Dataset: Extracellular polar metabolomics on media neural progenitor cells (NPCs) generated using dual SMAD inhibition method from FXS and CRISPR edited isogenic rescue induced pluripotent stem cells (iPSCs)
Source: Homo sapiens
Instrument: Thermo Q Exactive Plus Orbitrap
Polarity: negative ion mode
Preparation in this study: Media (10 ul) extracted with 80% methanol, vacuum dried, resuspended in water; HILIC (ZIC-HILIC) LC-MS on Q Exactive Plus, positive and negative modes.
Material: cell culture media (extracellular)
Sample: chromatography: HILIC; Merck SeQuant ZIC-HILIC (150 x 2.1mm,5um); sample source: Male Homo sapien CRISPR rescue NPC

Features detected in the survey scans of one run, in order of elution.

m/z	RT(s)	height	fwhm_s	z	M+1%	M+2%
399.108	139	8.8e4	7	1	23	-
185.027	141	6.0e5	7	-	-	-
129.091	141	4.9e5	13	-	-	-
195.905	141	9.5e4	16	-	-	-
514.285	141	1.0e5	12	1	32	-
129.049	142	1.8e5	6	-	-	-
171.048	142	1.6e5	6	-	-	-
127.075	142	8.1e4	6	-	-	-
117.927	142	7.5e4	19	-	-	-
145.086	142	7.2e4	7	-	-	-
165.018	142	6.0e4	6	-	-	-
228.160	142	7.5e4	6	-	-	-
431.229	142	5.7e4	7	-	-	-
215.093	144	1.4e5	13	-	-	-
231.124	144	1.0e5	6	-	-	-
154.086	144	1.0e5	101	-	-	-
84.044	144	7.1e4	9	-	-	-
85.064	144	6.5e4	6	-	-	-
103.998	144	6.0e4	12	-	-	-
379.140	144	7.5e4	6	-	-	-
447.130	144	5.8e4	10	-	-	-
171.102	145	2.1e5	37	-	-	-
199.006	145	1.6e5	9	-	-	-
95.012	145	1.0e5	38	-	-	-
229.155	145	8.0e4	6	-	-	-
205.036	145	7.3e4	6	-	-	-
230.013	145	1.7e5	6	-	-	-
120.065	146	4.6e5	128	-	-	-
186.022	146	1.1e5	10	-	-	-
261.134	146	8.9e4	6	-	-	-
149.993	146	5.7e4	6	-	-	-
157.086	148	1.3e5	42	-	-	-
97.181	148	6.4e4	11	-	-	-
109.003	149	6.8e5	11	-	-	-
226.891	149	3.7e5	11	-	-	-
172.051	149	1.1e5	24	-	-	-
115.029	149	1.1e5	20	-	-	-
138.055	149	1.0e5	14	-	-	-
118.862	149	8.9e4	11	-	-	-
162.886	149	8.0e4	6	-	-	-
